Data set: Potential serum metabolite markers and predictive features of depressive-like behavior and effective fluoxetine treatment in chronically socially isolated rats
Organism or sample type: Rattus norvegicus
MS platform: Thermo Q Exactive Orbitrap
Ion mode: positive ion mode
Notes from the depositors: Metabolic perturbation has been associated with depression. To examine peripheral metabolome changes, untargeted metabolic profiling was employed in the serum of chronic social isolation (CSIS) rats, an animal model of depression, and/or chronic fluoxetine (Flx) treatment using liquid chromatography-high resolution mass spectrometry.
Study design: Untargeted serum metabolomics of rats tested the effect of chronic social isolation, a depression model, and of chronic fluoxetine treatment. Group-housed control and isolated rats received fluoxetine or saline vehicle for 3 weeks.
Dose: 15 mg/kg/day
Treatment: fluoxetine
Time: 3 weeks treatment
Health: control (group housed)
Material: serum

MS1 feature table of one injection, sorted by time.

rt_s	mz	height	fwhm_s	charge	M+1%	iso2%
634	105.0446	3.3e4	13	-	-	-
634	137.1008	3.0e4	17	-	-	-
634	318.0939	2.8e4	17	-	-	-
637	182.0574	1.5e6	13	-	-	-
637	127.0499	1.0e6	30	-	-	-
637	196.0731	3.6e5	13	-	-	-
637	158.0399	2.2e5	10	-	-	-
637	233.0781	2.2e5	26	-	-	-
637	534.2943	1.7e5	17	-	-	-
637	143.0813	1.6e5	13	-	-	-
637	558.2943	1.0e5	13	-	-	-
637	158.0961	3.5e4	17	-	-	-
641	112.8955	6.1e5	17	-	-	-
641	212.9557	2.7e5	17	-	-	-
641	190.9116	1.9e5	13	-	-	-
641	114.8924	1.7e5	17	-	-	-
644	166.9504	5.7e5	13	-	-	-
644	162.0903	5.5e5	26	-	-	-
644	247.1282	4.1e5	13	-	-	-
644	274.8726	3.8e5	17	-	-	-
644	280.8177	2.0e5	13	-	-	-
647	162.1005	7.5e5	23	-	-	-
647	284.0287	5.5e5	10	-	-	-
647	140.9946	5.2e5	13	-	-	-
647	162.1274	3.9e5	16	-	-	-
647	162.1315	2.9e5	23	-	-	-
647	85.0273	2.0e5	17	-	-	-
647	106.9503	1.0e5	30	-	-	-
647	328.3199	5.3e4	52	-	-	-
651	323.2167	1.3e6	13	1	19	-
651	102.0912	1.1e6	23	-	-	-
651	103.0388	1.0e6	16	-	-	-
651	442.1694	8.8e5	10	1	24	-
651	144.0650	3.7e5	23	-	-	-
651	60.0801	2.0e5	20	-	-	-
651	100.1116	9.6e4	33	-	-	-
654	157.0971	8.6e5	16	-	-	-
654	130.1588	4.5e5	49	-	-	-
654	103.0864	2.5e5	13	-	-	-
654	60.0807	2.4e5	20	-	-	-
654	426.2153	2.2e5	13	-	-	-
654	83.0514	8.9e4	33	-	-	-
654	142.1225	7.7e4	49	-	-	-
654	114.0547	7.4e4	39	-	-	-
654	73.0879	5.6e4	16	-	-	-
657	184.0938	9.4e5	13	-	-	-
657	61.0398	8.1e5	65	-	-	-
657	134.0810	7.5e5	13	-	-	-
657	144.9819	7.5e5	16	-	-	-
657	162.0986	7.2e5	23	-	-	-
657	125.0150	6.0e5	32	-	-	-
657	245.1490	3.9e5	13	-	-	-
657	74.0599	3.2e5	46	-	-	-
657	215.1384	2.0e5	20	-	-	-
657	146.1651	1.3e5	20	-	-	-
657	380.2550	1.1e5	20	-	-	-
657	151.0963	1.1e5	36	-	-	-
657	116.1068	1.1e5	36	-	-	-
657	124.0392	7.8e4	29	-	-	-
657	126.0546	7.0e4	42	-	-	-
660	195.0525	8.5e5	16	-	-	-
660	83.0578	5.3e5	43	-	-	-
660	146.9801	4.0e5	26	-	-	-
660	126.0911	1.3e5	13	-	-	-
660	342.3355	1.2e5	62	-	-	-
660	224.0112	1.1e5	20	-	-	-
660	88.1119	9.9e4	29	-	-	-
660	83.0803	7.8e4	26	-	-	-
660	366.3355	7.4e4	16	-	-	-
664	182.9848	8.1e5	29	-	-	-
664	197.0005	2.3e5	23	-	-	-
664	154.9898	2.0e5	29	-	-	-
664	180.0213	1.0e5	16	-	-	-
664	139.9879	1.0e5	20	-	-	-
664	125.1072	7.1e4	20	-	-	-
664	238.1088	6.0e4	13	-	-	-
664	163.0305	5.2e4	13	-	-	-
667	144.9819	1.1e6	13	-	-	-
667	158.1172	9.1e5	26	1	7	-
667	88.0755	6.2e5	26	-	-	-
667	60.0558	5.0e5	23	-	-	-
667	79.0289	4.3e5	166	-	-	-
667	89.0708	3.1e5	13	-	-	-
667	138.0546	3.0e5	23	-	-	-
667	102.1276	2.1e5	59	-	-	-
667	210.0844	1.5e5	10	-	-	-
667	344.1329	1.1e5	16	-	-	-
667	256.2992	6.7e4	52	-	-	-
667	96.0442	5.5e4	52	-	-	-
667	146.1172	5.4e4	13	-	-	-
667	204.1226	4.2e4	13	-	-	-
670	147.0220	1.5e6	13	-	-	-
670	123.0853	1.1e6	19	-	-	-
670	86.0598	1.0e6	10	-	-	-
670	148.0965	1.0e6	10	-	-	-
670	442.1696	8.6e5	10	1	20	-
670	496.3384	7.9e5	26	-	-	-
670	84.0806	6.9e5	16	-	-	-
670	166.0415	4.7e5	36	-	-	-
670	70.0651	3.9e5	16	-	-	-
